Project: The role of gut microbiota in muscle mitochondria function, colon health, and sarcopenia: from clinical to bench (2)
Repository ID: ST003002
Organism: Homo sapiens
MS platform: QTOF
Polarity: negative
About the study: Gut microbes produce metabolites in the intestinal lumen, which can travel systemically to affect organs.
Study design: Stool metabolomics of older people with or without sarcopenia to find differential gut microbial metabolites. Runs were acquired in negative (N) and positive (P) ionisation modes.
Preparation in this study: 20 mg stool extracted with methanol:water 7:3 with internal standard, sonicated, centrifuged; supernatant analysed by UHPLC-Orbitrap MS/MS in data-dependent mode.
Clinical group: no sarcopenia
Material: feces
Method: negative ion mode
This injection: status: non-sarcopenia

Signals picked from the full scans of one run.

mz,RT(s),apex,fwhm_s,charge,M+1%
623.175,374,3.3e2,2,-,-
377.174,375,8.6e2,4,-,-
517.196,375,7.9e2,3,-,-
579.187,375,5.8e2,2,-,-
363.155,375,4.7e2,3,-,-
249.015,375,4.2e2,3,-,-
461.001,375,3.1e2,2,-,-
300.160,375,9.3e2,3,-,-
336.136,375,4.5e2,3,-,-
291.146,375,4.3e2,5,-,-
153.868,375,3.3e2,5,-,-
457.222,376,5.9e2,4,-,-
313.144,376,5.2e2,2,-,-
463.233,376,4.4e2,2,-,-
520.908,376,2.9e2,9,-,-
399.220,377,5.2e2,5,-,-
172.883,377,3.5e2,13,-,-
182.930,377,3.4e2,14,-,-
257.175,378,4.6e2,5,-,-
215.165,378,3.8e2,9,-,-
186.121,378,2.6e2,2,-,-
217.850,379,3.9e2,23,-,-
114.934,379,3.5e2,6,-,-
697.228,380,7.7e2,3,-,-
222.832,380,4.6e2,12,-,-
329.232,380,3.7e2,6,-,-
245.082,380,3.1e2,2,-,-
127.113,380,2.8e2,4,-,-
465.284,381,6.1e2,3,-,-
176.837,381,5.2e2,67,-,-
441.240,381,3.9e2,4,-,-
496.272,382,6.2e2,4,-,-
220.846,382,4.9e2,73,-,-
171.102,382,2.9e2,2,-,-
177.845,382,2.7e2,8,-,-
224.826,383,3.2e2,23,-,-
101.002,383,2.7e2,2,-,-
517.315,383,4.9e2,3,-,-
145.865,383,2.9e2,8,-,-
241.145,384,5.0e2,43,-,-
469.225,384,3.3e2,2,-,-
119.037,384,2.9e2,3,-,-
173.013,385,4.1e2,117,-,-
141.128,385,8.6e2,34,-,-
363.941,385,3.6e2,15,-,-
197.930,386,3.2e2,10,-,-
257.176,386,3.1e2,4,-,-
364.937,386,3.0e2,4,-,-
166.866,386,4.2e2,21,-,-
171.103,386,2.2e2,4,-,-
263.129,387,8.2e2,3,-,-
201.110,387,5.0e2,7,-,-
195.933,387,9.5e2,104,-,-
347.164,387,3.5e2,2,-,-
110.984,387,2.8e2,4,-,-
334.169,388,6.1e2,5,-,-
189.861,388,2.8e2,7,-,-
158.939,388,2.7e2,2,-,-
487.341,389,6.1e2,4,-,-
509.346,389,4.0e2,6,-,-
253.826,389,3.4e2,4,-,-
260.946,389,3.1e2,3,-,-
371.113,390,3.5e2,2,-,-
218.006,390,3.0e2,9,-,-
375.184,390,2.8e2,7,-,-
195.773,391,3.3e2,4,-,-
981.015,391,3.1e2,18,-,-
283.151,392,3.2e2,8,-,-
364.937,392,3.2e2,6,-,-
119.037,392,2.6e2,5,-,-
270.974,392,3.5e2,5,-,-
222.835,392,3.4e2,2,-,-
291.158,393,1.1e3,3,-,-
951.476,393,1.1e3,3,1,51
227.129,393,7.9e2,3,-,-
435.310,393,2.9e2,2,-,-
110.984,394,3.5e2,4,-,-
183.139,394,3.3e2,4,-,-
335.142,394,9.0e2,3,-,-
194.956,395,4.4e2,50,-,-
418.212,395,2.9e2,3,-,-
550.318,395,3.7e2,4,-,-
189.860,396,3.1e2,6,-,-
211.946,396,1.1e3,50,-,-
178.834,397,4.5e2,68,-,-
193.815,397,3.8e2,51,-,-
484.300,398,6.1e2,3,-,-
420.085,398,5.0e2,2,-,-
609.327,398,3.6e2,5,-,-
329.232,398,7.7e2,8,-,-
182.930,398,4.3e2,30,-,-
955.968,399,4.9e2,430,-,-
197.930,399,2.9e2,2,-,-
405.263,399,6.6e2,5,-,-
101.002,400,3.2e2,10,-,-
389.268,400,5.0e2,3,-,-
500.321,401,7.0e2,3,-,-
240.059,401,6.5e2,2,-,-
255.159,401,9.5e2,3,-,-
407.279,402,4.9e2,2,-,-
277.144,402,4.1e2,2,-,-
202.153,403,7.7e2,27,-,-
355.117,403,5.2e2,4,-,-
243.160,403,3.9e2,4,-,-
270.974,403,3.2e2,6,-,-
241.145,404,3.3e2,14,-,-
240.924,404,2.7e2,4,-,-
353.102,404,1.2e3,7,-,-
417.321,404,1.0e3,65,-,-
200.137,405,3.1e2,9,-,-
192.958,405,1.1e3,104,-,-
317.066,405,5.3e2,13,-,-
145.865,405,4.1e2,22,-,-
166.865,405,3.0e2,12,-,-
297.149,406,1.0e3,3,-,-
375.184,406,7.2e2,4,-,-
259.190,406,4.2e2,2,-,-
304.158,406,6.0e2,6,-,-
222.830,406,3.5e2,4,-,-
501.248,407,9.4e2,3,-,-
515.268,407,5.4e2,5,-,-
477.204,407,4.4e2,2,-,-
467.276,407,2.9e2,3,-,-
110.984,408,3.7e2,25,-,-
418.324,408,3.1e2,6,-,-
981.016,408,2.6e2,5,-,-
473.325,408,5.6e2,4,-,-
119.947,408,4.9e2,50,-,-
206.975,408,2.8e2,7,-,-
257.175,409,3.3e2,17,-,-
258.819,409,4.3e2,37,-,-
191.858,410,3.7e2,11,-,-
329.232,411,8.0e2,3,-,-
312.106,411,6.1e2,3,-,-
389.966,411,3.9e2,2,-,-
222.832,412,3.7e2,9,-,-
387.969,412,3.6e2,2,-,-
255.159,412,3.2e2,9,-,-
100.926,412,2.7e2,3,-,-
197.930,412,2.4e2,4,-,-
983.990,412,4.1e2,111,-,-
256.821,412,4.0e2,17,-,-
197.962,412,3.8e2,3,-,-
418.112,413,5.2e2,3,-,-
492.256,413,4.7e2,2,-,-
489.280,413,3.9e2,2,-,-
496.271,413,3.0e2,3,-,-
465.237,414,3.4e2,2,-,-
157.089,414,3.0e2,4,-,-
499.916,414,3.5e2,14,-,-
335.185,415,6.8e2,3,-,-
143.991,415,3.4e2,25,-,-
290.175,416,5.9e2,2,-,-
353.171,416,5.5e2,2,-,-
187.134,416,4.1e2,4,-,-
206.975,416,3.7e2,6,-,-
258.819,416,3.5e2,8,-,-
634.888,416,3.0e2,9,-,-
479.300,416,3.3e2,2,-,-
59.015,417,1.0e3,113,-,-
471.241,417,8.2e2,5,-,-
333.126,418,6.3e2,3,-,-
138.019,419,3.2e2,7,-,-
355.117,419,1.0e3,3,-,-
285.206,420,4.6e2,5,-,-
145.865,420,4.1e2,16,-,-
217.850,420,3.4e2,4,-,-
155.144,420,8.3e2,37,-,-
157.089,420,3.3e2,5,-,-
199.902,421,4.0e2,23,-,-
169.160,422,2.8e2,4,-,-
257.175,422,1.2e3,4,-,-
405.263,422,7.3e2,3,-,-
511.362,423,4.8e2,11,-,-
359.189,423,4.1e2,6,-,-
269.175,424,5.1e2,3,-,-
270.974,424,3.5e2,15,-,-
353.102,424,4.5e2,4,-,-
429.258,424,3.9e2,2,-,-
197.930,424,2.9e2,4,-,-
197.963,424,2.9e2,5,-,-
591.317,425,3.4e2,4,-,-
191.858,425,3.1e2,2,-,-
517.315,426,6.1e2,3,-,-
499.916,427,3.2e2,8,-,-
629.309,428,5.3e2,3,-,-
327.217,428,4.1e2,2,-,-
514.337,428,3.9e2,2,-,-
680.324,428,1.1e3,3,1,31
693.314,428,8.9e2,3,1,39
695.273,428,7.9e2,3,-,-
673.307,428,6.7e2,3,-,-
222.831,428,4.2e2,7,-,-
691.307,428,4.1e2,3,-,-
289.156,428,4.0e2,2,-,-
319.165,428,3.3e2,3,-,-
549.342,428,3.3e2,2,-,-
696.286,429,7.5e2,3,-,-
486.317,429,5.6e2,2,-,-
259.182,429,4.5e2,3,-,-
